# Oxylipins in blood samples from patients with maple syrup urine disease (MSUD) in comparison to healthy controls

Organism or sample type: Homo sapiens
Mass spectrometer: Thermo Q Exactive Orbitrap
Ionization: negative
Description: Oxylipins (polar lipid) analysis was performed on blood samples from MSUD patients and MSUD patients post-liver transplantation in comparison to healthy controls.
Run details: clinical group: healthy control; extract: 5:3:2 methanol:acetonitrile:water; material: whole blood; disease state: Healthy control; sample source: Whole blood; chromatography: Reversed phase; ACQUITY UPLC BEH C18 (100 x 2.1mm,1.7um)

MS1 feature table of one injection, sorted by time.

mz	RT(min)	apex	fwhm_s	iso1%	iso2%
141.029	0.40	3.6e5	12	-	-
150.030	0.40	3.4e5	17	-	-
191.057	0.40	3.0e5	14	-	-
146.035	0.40	2.9e5	19	-	-
201.078	0.40	2.4e5	21	-	-
173.046	0.40	2.3e5	14	-	-
186.078	0.40	2.2e5	24	-	-
182.056	0.40	2.1e5	14	-	-
203.057	0.40	1.8e5	11	-	-
170.056	0.40	1.7e5	14	-	-
232.084	0.40	1.6e5	14	-	-
142.040	0.40	1.5e5	17	-	-
217.073	0.40	1.5e5	11	-	-
220.084	0.40	1.3e5	14	-	-
221.068	0.40	1.3e5	11	-	-
246.100	0.40	1.1e5	14	-	-
115.029	0.40	1.1e5	18	-	-
206.068	0.40	1.0e5	13	-	-
176.057	0.40	9.8e4	12	-	-
195.052	0.40	9.7e4	10	-	-
242.105	0.40	8.9e4	14	-	-
186.067	0.40	8.7e4	11	-	-
229.083	0.40	8.3e4	15	-	-
226.083	0.40	8.0e4	22	-	-
272.115	0.40	7.8e4	12	-	-
230.068	0.40	7.7e4	11	-	-
259.095	0.40	7.3e4	7	-	-
275.115	0.40	7.2e4	13	-	-
210.078	0.40	6.9e4	11	-	-
240.089	0.40	6.7e4	4	-	-
248.079	0.40	6.5e4	7	-	-
233.068	0.40	6.0e4	5	-	-
208.083	0.40	5.8e4	8	-	-
214.073	0.40	1.8e5	12	-	-
184.072	0.40	1.7e5	21	-	-
107.037	0.40	1.3e5	21	-	-
162.030	0.40	1.2e5	12	-	-
119.024	0.41	4.4e5	19	-	-
198.078	0.41	1.5e5	19	-	-
169.051	0.41	7.6e4	10	-	-
188.046	0.41	6.7e4	5	-	-
211.072	0.41	6.2e4	11	-	-
222.099	0.41	5.4e4	3	-	-
196.072	0.41	1.9e5	19	-	-
167.045	0.41	1.3e5	18	-	-
147.030	0.41	1.0e5	14	-	-
153.029	0.42	1.6e5	14	-	-
167.056	0.42	1.5e5	18	-	-
135.038	0.42	8.4e4	12	-	-
139.014	0.42	7.9e4	7	-	-
104.024	0.43	1.0e5	20	-	-
234.099	0.43	9.4e4	15	-	-
146.054	0.43	8.5e4	11	-	-
225.089	0.43	8.1e4	13	-	-
106.043	0.43	7.8e4	11	-	-
123.030	0.43	7.3e4	7	-	-
190.887	0.43	6.7e4	5	-	-
154.025	0.43	6.7e4	7	-	-
128.045	0.43	6.2e4	11	-	-
109.003	0.43	8.3e4	11	-	-
143.035	0.43	7.6e4	12	-	-
262.095	0.43	6.3e4	8	-	-
145.040	0.43	6.0e4	4	-	-
137.046	0.44	2.6e5	17	-	-
248.115	0.44	9.0e4	25	-	-
286.131	0.44	8.9e4	11	-	-
185.056	0.44	8.5e4	15	-	-
158.045	0.44	8.3e4	28	-	-
189.041	0.44	7.9e4	10	-	-
276.110	0.44	7.4e4	11	-	-
225.099	0.44	7.4e4	11	-	-
234.088	0.44	7.3e4	12	-	-
239.115	0.44	7.2e4	5	-	-
277.131	0.44	7.0e4	7	-	-
279.110	0.44	6.5e4	7	-	-
243.125	0.44	6.4e4	7	-	-
281.126	0.44	6.1e4	4	-	-
163.069	0.44	5.9e4	3	-	-
217.083	0.45	7.2e4	15	-	-
104.952	0.45	5.5e4	4	-	-
188.093	0.45	6.6e4	12	-	-
154.897	0.45	6.4e4	4	-	-
156.915	0.46	6.1e4	3	-	-
156.085	0.47	6.5e4	6	-	-
153.077	0.47	5.1e4	3	-	-
252.099	0.48	8.4e4	24	-	-
131.043	0.48	7.3e4	14	-	-
200.880	0.48	6.6e4	1	-	-
122.060	0.48	6.3e4	9	-	-
170.081	0.49	7.6e4	7	-	-
140.058	0.49	7.1e4	4	-	-
252.135	0.49	6.1e4	2	-	-
236.878	0.49	6.0e4	4	-	-
202.108	0.50	6.5e4	5	-	-
173.092	0.50	5.4e4	3	-	-
248.104	0.50	5.2e4	2	-	-
202.083	0.50	6.1e4	2	-	-
223.108	0.50	5.3e4	2	-	-
154.905	0.51	1.4e5	2	-	-
246.886	0.51	7.7e4	10	-	-
346.903	0.52	1.4e5	4	-	-
230.909	0.52	1.4e5	4	-	-
208.960	0.52	1.2e5	3	-	-
309.904	0.52	8.5e4	3	-	-
136.939	0.52	5.0e5	4	-	-
306.910	0.52	3.1e5	4	-	-
203.004	0.52	2.7e5	5	-	-
217.020	0.52	2.7e5	4	-	-
210.949	0.52	1.6e5	4	-	-
139.983	0.52	1.5e5	4	-	-
208.952	0.52	1.4e5	8	-	-
201.984	0.52	1.4e5	4	-	-
200.004	0.52	9.7e4	3	-	-
183.113	0.52	9.3e4	12	-	-
256.120	0.52	8.0e4	26	-	-
261.136	0.52	7.8e4	9	-	-
210.124	0.52	7.2e4	6	-	-
234.125	0.52	7.1e4	8	-	-
210.940	0.53	3.3e5	4	-	-
454.927	0.53	2.5e5	4	-	-
155.978	0.53	2.5e5	5	-	-
270.980	0.53	2.3e5	4	-	-
392.897	0.53	2.0e5	3	38	44
421.888	0.53	1.6e5	3	-	-
284.995	0.53	1.4e5	3	-	-
377.912	0.53	1.2e5	3	-	-
322.942	0.53	3.1e5	4	33	30
156.998	0.53	3.1e5	5	-	-
171.014	0.53	2.7e5	4	-	-
220.971	0.53	1.8e5	4	-	-
378.907	0.53	1.4e5	3	-	-
236.932	0.53	1.2e5	3	-	-
287.970	0.53	1.0e5	3	-	-
217.961	0.53	9.3e4	16	-	-
384.960	0.53	8.6e4	2	-	-
211.108	0.53	6.7e4	8	-	-
389.938	0.54	4.7e5	3	-	-
160.982	0.54	3.8e5	5	-	-
206.955	0.54	3.2e5	5	-	-
408.874	0.54	2.9e5	3	-	-
474.922	0.54	2.8e5	3	-	-
308.906	0.54	2.0e5	4	-	-
359.946	0.54	1.8e5	3	-	-
490.901	0.54	1.8e5	2	-	-
142.982	0.54	1.6e5	4	-	-
401.950	0.54	1.5e5	3	-	-
296.890	0.54	1.4e5	3	-	-
455.928	0.54	1.4e5	4	-	-
332.963	0.54	1.3e5	3	-	-
334.952	0.54	1.3e5	3	-	-
161.979	0.54	1.2e5	4	-	-
297.878	0.54	1.1e5	3	-	-
427.933	0.54	1.1e5	3	-	-
229.020	0.54	1.1e5	3	-	-
188.988	0.54	1.1e5	3	-	-
247.962	0.54	1.0e5	3	-	-
343.001	0.54	9.7e4	2	-	-
222.968	0.54	9.3e4	3	-	-
254.898	0.54	9.2e4	3	-	-
243.980	0.54	8.9e4	3	-	-
321.937	0.54	8.6e4	3	-	-
243.036	0.54	7.5e4	3	-	-
278.908	0.55	4.9e5	4	-	-
502.918	0.55	4.6e5	3	44	21
501.921	0.55	3.8e5	3	-	-
358.945	0.55	3.4e5	3	-	-
234.935	0.55	2.0e5	4	-	-
390.934	0.55	2.0e5	3	-	-
102.987	0.55	1.9e5	5	-	-
392.887	0.55	1.7e5	2	-	-
376.909	0.55	1.5e5	3	-	-
316.985	0.55	1.3e5	3	-	-
331.001	0.55	1.3e5	2	-	-
332.927	0.55	1.2e5	3	-	-
614.900	0.55	1.2e5	3	-	-
616.899	0.55	1.2e5	2	-	-
426.919	0.55	1.1e5	3	-	-
310.871	0.55	1.1e5	3	-	-
118.965	0.55	3.7e5	5	-	-
178.948	0.55	3.1e5	5	-	-
173.030	0.55	1.1e5	4	-	-
286.957	0.55	9.4e4	3	-	-
472.925	0.56	5.1e5	3	50	-
488.902	0.56	4.4e5	3	47	-
307.907	0.56	4.1e5	4	-	-
292.930	0.56	3.1e5	4	-	-
320.936	0.56	2.9e5	4	-	-
548.853	0.56	2.6e5	2	-	-
232.998	0.56	2.4e5	5	-	-
602.883	0.56	2.3e5	2	51	67
618.860	0.56	2.3e5	2	55	61
176.959	0.56	2.2e5	4	-	-
434.872	0.56	2.0e5	2	-	-
422.887	0.56	1.9e5	3	-	-
275.906	0.56	1.9e5	4	-	-
630.878	0.56	1.9e5	3	56	84
406.910	0.56	1.8e5	3	-	-
266.925	0.56	1.8e5	3	-	-
260.942	0.56	1.8e5	4	-	-
336.913	0.56	1.7e5	4	-	-
278.925	0.56	1.7e5	3	-	-
522.853	0.56	1.6e5	2	-	-
540.913	0.56	1.5e5	3	-	-
294.902	0.56	1.5e5	3	-	-
303.947	0.56	1.4e5	4	-	-
475.924	0.56	1.4e5	3	-	-
437.866	0.56	1.3e5	3	-	-
520.892	0.56	1.2e5	2	-	-
256.964	0.56	1.2e5	3	-	-
538.831	0.56	1.2e5	3	-	-
252.901	0.56	1.2e5	3	-	-
269.960	0.56	1.2e5	3	-	-
216.969	0.56	1.1e5	3	-	-
176.951	0.56	1.0e5	3	-	-
286.975	0.56	1.0e5	2	-	-
746.857	0.56	9.8e4	2	-	-
450.893	0.56	9.3e4	2	-	-
346.979	0.56	9.2e4	3	-	-
300.973	0.56	7.3e4	2	-	-
276.954	0.56	4.1e5	4	-	-
504.881	0.56	2.1e5	2	-	-
360.941	0.56	1.7e5	3	-	-
417.928	0.56	1.7e5	3	-	-
506.876	0.56	1.3e5	3	-	-
584.885	0.56	1.2e5	3	-	-
374.922	0.56	1.0e5	3	-	-
322.933	0.57	1.6e5	3	-	-
572.868	0.57	1.2e5	2	-	-
175.959	0.57	5.0e5	5	-	-
373.059	0.57	3.3e5	1	-	-
426.932	0.57	3.1e5	4	-	-
222.037	0.57	3.1e5	2	-	-
359.044	0.57	2.5e5	1	-	-
442.909	0.57	1.9e5	2	-	-
456.925	0.57	1.2e5	4	-	-
232.922	0.58	3.7e5	2	-	-
372.899	0.58	3.4e5	2	-	-
327.066	0.58	2.6e5	1	-	-
213.085	0.58	4.7e5	1	-	-
524.847	0.58	4.6e5	1	-	-
244.938	0.58	4.1e5	2	-	-
258.918	0.58	4.0e5	1	-	-
199.069	0.58	3.0e5	1	-	-
222.049	0.58	3.0e5	3	-	-
244.120	0.58	1.1e5	2	-	-
117.044	0.58	8.3e4	2	-	-
364.870	0.59	4.8e5	1	-	-
384.861	0.60	4.2e5	1	-	-
300.899	0.60	3.1e5	1	-	-
368.886	0.60	3.0e5	1	-	-
238.932	0.60	2.7e5	2	-	-
256.903	0.60	2.6e5	1	-	-
130.956	0.60	2.3e5	3	-	-
284.925	0.60	2.1e5	1	-	-
120.954	0.60	4.1e5	3	-	-
330.836	0.60	3.9e5	3	-	-
354.841	0.60	3.8e5	1	-	-
186.917	0.60	3.8e5	4	-	-
218.934	0.60	3.3e5	3	-	-
286.854	0.60	3.3e5	3	-	-
170.943	0.60	3.1e5	2	-	-
312.865	0.60	2.8e5	2	-	-
232.910	0.60	2.8e5	2	-	-
272.877	0.60	2.7e5	2	-	-
122.951	0.60	2.0e5	3	-	-
202.892	0.60	1.9e5	3	-	-
412.800	0.60	1.9e5	2	-	-
228.903	0.60	1.8e5	1	-	-
270.992	0.60	1.7e5	3	-	-
198.049	0.60	1.7e5	2	-	-
344.812	0.61	4.4e5	3	-	-
346.810	0.61	3.4e5	4	-	-
246.874	0.61	3.4e5	4	-	-
213.049	0.61	2.6e5	4	-	-
172.062	0.61	1.7e5	20	-	-
328.839	0.61	3.9e5	4	-	-
172.027	0.61	2.3e5	3	-	-
192.975	0.61	2.1e5	5	-	-
262.848	0.62	5.0e5	5	-	-
604.071	0.62	4.9e5	3	-	-
101.023	0.62	3.7e5	7	-	-
444.933	0.62	3.6e5	2	-	-
369.000	0.62	3.6e5	2	-	-
352.755	0.62	3.5e5	5	-	-
472.756	0.62	3.4e5	3	-	-
338.778	0.62	3.3e5	5	-	-
164.071	0.62	3.0e5	5	-	-
278.822	0.62	3.0e5	4	-	-
408.852	0.62	3.0e5	3	-	-
142.914	0.62	2.9e5	5	-	-
404.768	0.62	2.5e5	4	-	-
212.020	0.62	2.5e5	5	-	-
246.941	0.62	2.3e5	2	-	-
420.742	0.62	2.3e5	3	-	-
241.012	0.62	2.2e5	3	-	-
146.969	0.62	2.0e5	2	-	-
494.674	0.62	1.8e5	3	-	-
276.825	0.62	4.2e5	4	-	-
370.896	0.62	3.6e5	3	-	-
176.935	0.62	1.9e5	2	-	-
139.921	0.62	1.6e5	2	-	-
209.066	0.63	4.5e5	6	-	-
386.870	0.63	4.1e5	3	-	-
211.001	0.63	3.8e5	3	-	-
382.849	0.63	2.3e5	2	-	-
308.916	0.63	2.3e5	2	-	-
402.771	0.63	2.2e5	4	-	-
163.027	0.63	2.1e5	4	-	-
400.820	0.63	1.8e5	2	-	-
436.901	0.63	1.8e5	2	-	-
347.103	0.63	1.6e5	3	-	-
482.913	0.63	5.1e5	5	-	-
462.910	0.63	4.9e5	3	-	-
450.878	0.63	4.8e5	3	-	-
398.823	0.63	4.8e5	4	-	-
434.904	0.63	4.5e5	4	-	-
446.936	0.63	4.4e5	4	-	-
671.084	0.63	4.4e5	4	-	-
354.062	0.63	3.7e5	4	-	-
687.057	0.63	3.7e5	3	-	-
275.018	0.63	3.5e5	4	-	-
388.995	0.63	3.2e5	4	-	-
217.012	0.63	3.2e5	4	-	-
460.907	0.63	3.0e5	2	-	-
180.059	0.63	2.9e5	9	-	-
543.945	0.63	2.7e5	2	-	-
322.804	0.63	2.6e5	5	-	-
463.978	0.63	2.6e5	2	-	-
538.840	0.63	2.6e5	3	-	-
170.832	0.63	2.3e5	3	-	-
452.875	0.63	2.2e5	2	-	-
387.115	0.63	2.2e5	4	-	-
508.836	0.63	2.2e5	2	-	-
390.954	0.63	2.1e5	2	-	-
357.030	0.63	2.1e5	2	-	-
393.006	0.63	2.0e5	1	-	-
304.906	0.63	2.0e5	3	-	-
180.921	0.63	2.0e5	2	-	-
154.995	0.63	1.8e5	3	-	-
213.017	0.63	1.8e5	2	-	-
442.926	0.64	4.9e5	5	-	-
484.910	0.64	4.9e5	4	-	-
273.073	0.64	4.6e5	4	-	-
514.861	0.64	3.9e5	4	-	-
574.817	0.64	3.5e5	4	-	-
520.868	0.64	3.5e5	3	-	-
414.797	0.64	3.4e5	4	-	-
536.842	0.64	3.3e5	3	-	-
522.865	0.64	3.1e5	3	-	-
464.907	0.64	2.8e5	3	-	-
556.845	0.64	2.3e5	4	-	-
488.730	0.64	2.3e5	3	-	-
527.971	0.64	2.2e5	2	-	-
534.860	0.64	2.1e5	3	-	-
654.758	0.64	2.0e5	2	-	-
430.962	0.64	2.0e5	2	-	-
410.977	0.64	4.1e5	4	-	-
476.905	0.64	3.6e5	5	-	-
558.843	0.64	3.2e5	5	-	-
449.000	0.64	2.9e5	2	-	-
596.798	0.64	2.6e5	3	-	-
164.947	0.64	2.6e5	6	-	-
396.737	0.64	1.9e5	4	-	-
276.845	0.64	1.9e5	3	-	-
594.800	0.64	1.8e5	2	-	-
164.956	0.65	3.6e5	4	-	-
176.889	0.65	3.1e5	6	-	-
170.892	0.65	3.0e5	3	-	-
143.034	0.65	3.0e5	5	-	-
266.817	0.65	2.8e5	4	-	-
266.808	0.65	2.6e5	4	-	-
304.833	0.65	2.5e5	4	-	-
347.058	0.65	2.1e5	4	-	-
408.716	0.65	2.1e5	4	-	-
412.711	0.65	2.0e5	5	-	-
238.842	0.65	2.0e5	3	-	-
156.924	0.65	4.8e5	9	-	-
516.858	0.65	4.3e5	5	-	-
180.930	0.65	3.7e5	5	-	-
394.739	0.65	3.6e5	5	-	-
478.902	0.65	3.5e5	5	-	-
270.791	0.65	3.3e5	5	-	-
181.071	0.65	3.2e5	5	-	-
426.980	0.65	2.7e5	5	-	-
154.918	0.65	2.5e5	4	-	-
250.843	0.65	2.4e5	5	-	-
392.742	0.65	2.4e5	4	-	-
268.814	0.65	2.3e5	2	-	-
253.093	0.65	2.3e5	4	-	-
500.912	0.65	2.0e5	2	-	-
324.775	0.65	1.9e5	2	-	-
542.870	0.65	1.9e5	2	-	-
542.605	0.65	1.9e5	3	-	-
478.931	0.65	1.8e5	2	-	-
460.929	0.66	4.6e5	5	-	-
384.711	0.66	4.5e5	5	-	-
161.993	0.66	4.0e5	6	-	-
516.887	0.66	3.7e5	5	-	-
410.713	0.66	3.4e5	5	-	-
205.017	0.66	3.4e5	6	-	-
